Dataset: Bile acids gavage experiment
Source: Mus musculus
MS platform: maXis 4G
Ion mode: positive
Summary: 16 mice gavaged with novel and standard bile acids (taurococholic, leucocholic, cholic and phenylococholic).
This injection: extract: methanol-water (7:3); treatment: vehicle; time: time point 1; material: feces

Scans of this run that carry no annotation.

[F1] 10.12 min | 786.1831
[
{147.1094, 5}
{184.0751, 100}
{185.0775, 5}
{191.1284, 9}
{213.1184, 6}
{215.1179, 5}
{226.9549, 6}
{232.9185, 6}
{235.0984, 4}
{244.9764, 5}
{270.9788, 7}
{279.1873, 5}
{305.2300, 4}
{310.1411, 5}
{349.1134, 4}
{419.2781, 5}
{449.2804, 5}
{466.8651, 6}
{498.8663, 5}
{558.8164, 6}
{624.7516, 5}
{633.1032, 4}
{647.4465, 6}
{741.5552, 5}
{782.5741, 5}
{783.5635, 6}
{784.5729, 17}
]

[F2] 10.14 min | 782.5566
[
{89.0659, 13}
{113.0994, 4}
{115.0847, 7}
{133.0867, 8}
{146.9865, 7}
{157.1216, 4}
{159.1023, 4}
{172.1103, 4}
{184.0744, 100}
{185.0823, 5}
{213.1135, 7}
{226.9539, 5}
{232.9057, 9}
{270.9783, 5}
{271.1496, 5}
{293.1748, 4}
{325.1582, 5}
{330.2054, 4}
{373.2186, 5}
{377.2326, 5}
{387.2692, 5}
{461.2831, 5}
{466.8553, 5}
{593.8715, 5}
{599.4888, 6}
{682.2739, 5}
{721.4788, 6}
{782.5623, 15}
]

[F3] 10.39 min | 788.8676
[
{85.0613, 6}
{87.0496, 6}
{117.0930, 8}
{123.1224, 6}
{161.0792, 6}
{169.0712, 6}
{177.1090, 7}
{184.0737, 100}
{207.0636, 6}
{213.1078, 16}
{226.9508, 15}
{231.1276, 6}
{253.0690, 6}
{253.1018, 8}
{270.9825, 6}
{275.1764, 7}
{303.2115, 9}
{314.9876, 8}
{327.2185, 6}
{430.9151, 9}
{449.2688, 6}
{450.9769, 9}
{489.2913, 6}
{542.9034, 6}
{651.5439, 7}
{652.0783, 7}
{719.5204, 9}
{786.5962, 30}
]

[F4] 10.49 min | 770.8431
[
{90.9870, 5}
{123.0532, 7}
{135.0027, 10}
{149.0617, 6}
{158.9651, 7}
{176.0672, 8}
{177.1133, 7}
{184.0759, 100}
{185.0875, 9}
{205.1274, 8}
{226.9512, 64}
{227.1071, 6}
{268.2559, 5}
{298.9725, 7}
{301.1495, 7}
{303.1487, 6}
{307.1482, 5}
{362.9262, 11}
{403.2413, 6}
{407.2156, 6}
{430.9148, 11}
{431.3304, 5}
{444.2635, 5}
{497.2731, 6}
{570.7790, 5}
{651.4380, 7}
]

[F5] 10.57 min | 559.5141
[
{90.9815, 12}
{135.0051, 4}
{137.0603, 7}
{147.1157, 4}
{149.0206, 5}
{158.9659, 16}
{175.0398, 7}
{218.9215, 4}
{226.9464, 8}
{233.0841, 4}
{352.8542, 5}
{361.1938, 5}
{557.2478, 4}
{557.4777, 5}
{559.5107, 100}
]

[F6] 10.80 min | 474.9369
[
{99.0487, 6}
{102.0936, 7}
{133.9492, 6}
{135.0049, 100}
{136.0082, 11}
{147.0164, 6}
{248.0696, 7}
{270.9759, 10}
{351.1726, 8}
{418.1995, 7}
{473.3406, 8}
]

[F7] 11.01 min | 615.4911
[
{90.9809, 6}
{115.0787, 6}
{123.0478, 9}
{135.0042, 11}
{137.0633, 14}
{156.9981, 6}
{161.0161, 6}
{162.0516, 7}
{175.0374, 6}
{175.1154, 8}
{176.0646, 9}
{181.0891, 8}
{193.0943, 7}
{195.0968, 6}
{211.0958, 7}
{213.1253, 7}
{213.9660, 7}
{237.1093, 10}
{257.1091, 6}
{273.1473, 8}
{283.1495, 7}
{295.1445, 7}
{343.2145, 8}
{377.2325, 7}
{409.2682, 10}
{467.2163, 7}
{613.4853, 13}
{615.4944, 100}
]

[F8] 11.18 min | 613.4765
[
{90.9753, 4}
{97.0676, 4}
{124.0447, 4}
{127.1078, 4}
{135.0056, 32}
{158.9638, 9}
{165.0992, 3}
{189.0599, 4}
{191.0508, 4}
{233.2230, 3}
{235.1262, 4}
{249.0794, 4}
{253.1486, 6}
{263.1168, 4}
{270.9725, 14}
{273.0931, 4}
{283.2656, 9}
{311.2978, 5}
{339.0816, 3}
{419.1538, 4}
{421.2204, 7}
{481.2905, 4}
{557.4734, 3}
{558.4992, 4}
{597.4385, 4}
{610.0898, 4}
{613.4750, 100}
]

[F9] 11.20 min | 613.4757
[
{123.0464, 9}
{135.0059, 38}
{137.1011, 4}
{158.9606, 7}
{162.0546, 4}
{175.0343, 8}
{175.1144, 4}
{184.0715, 4}
{195.1027, 8}
{197.0762, 7}
{223.1121, 4}
{226.9547, 8}
{238.0746, 4}
{239.0869, 5}
{257.1277, 4}
{270.9762, 10}
{271.9829, 6}
{282.2788, 4}
{283.2666, 4}
{297.1342, 4}
{323.1401, 5}
{343.2282, 4}
{381.1868, 4}
{407.2447, 6}
{413.1452, 4}
{613.4795, 100}
]

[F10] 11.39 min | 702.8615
[
{123.0422, 7}
{135.0090, 14}
{158.9709, 9}
{166.0915, 7}
{174.9626, 6}
{187.0360, 11}
{193.0789, 8}
{194.0415, 6}
{203.0237, 7}
{206.1181, 5}
{226.9504, 100}
{227.9492, 16}
{237.1072, 7}
{285.9481, 6}
{293.1011, 5}
{295.1409, 5}
{297.9845, 5}
{298.0269, 6}
{311.1393, 6}
{312.1155, 6}
{339.2840, 7}
{362.9198, 21}
{367.0623, 7}
{407.3075, 6}
{429.2544, 9}
{430.9114, 7}
{499.3531, 5}
{700.4366, 5}
]

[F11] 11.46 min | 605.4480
[
{90.9827, 5}
{123.0474, 5}
{135.0068, 8}
{203.0192, 4}
{233.1109, 4}
{234.1195, 4}
{240.9173, 4}
{246.0219, 4}
{249.1132, 8}
{275.0882, 4}
{317.1785, 6}
{333.2697, 4}
{337.0239, 5}
{401.2632, 4}
{424.8872, 4}
{487.2985, 4}
{603.4518, 4}
{605.4465, 100}
]

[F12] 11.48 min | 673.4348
[
{135.0039, 7}
{158.9589, 5}
{162.0481, 7}
{179.0709, 5}
{181.0858, 6}
{193.0721, 5}
{225.1150, 8}
{226.9467, 10}
{229.0781, 5}
{237.1167, 6}
{259.1306, 5}
{294.1251, 6}
{317.1159, 5}
{335.1507, 5}
{369.1668, 6}
{380.2096, 5}
{394.2065, 5}
{399.1012, 5}
{401.1120, 5}
{469.1238, 5}
{605.4461, 100}
{606.4512, 46}
{607.4547, 6}
{671.5326, 6}
{671.5882, 6}
]
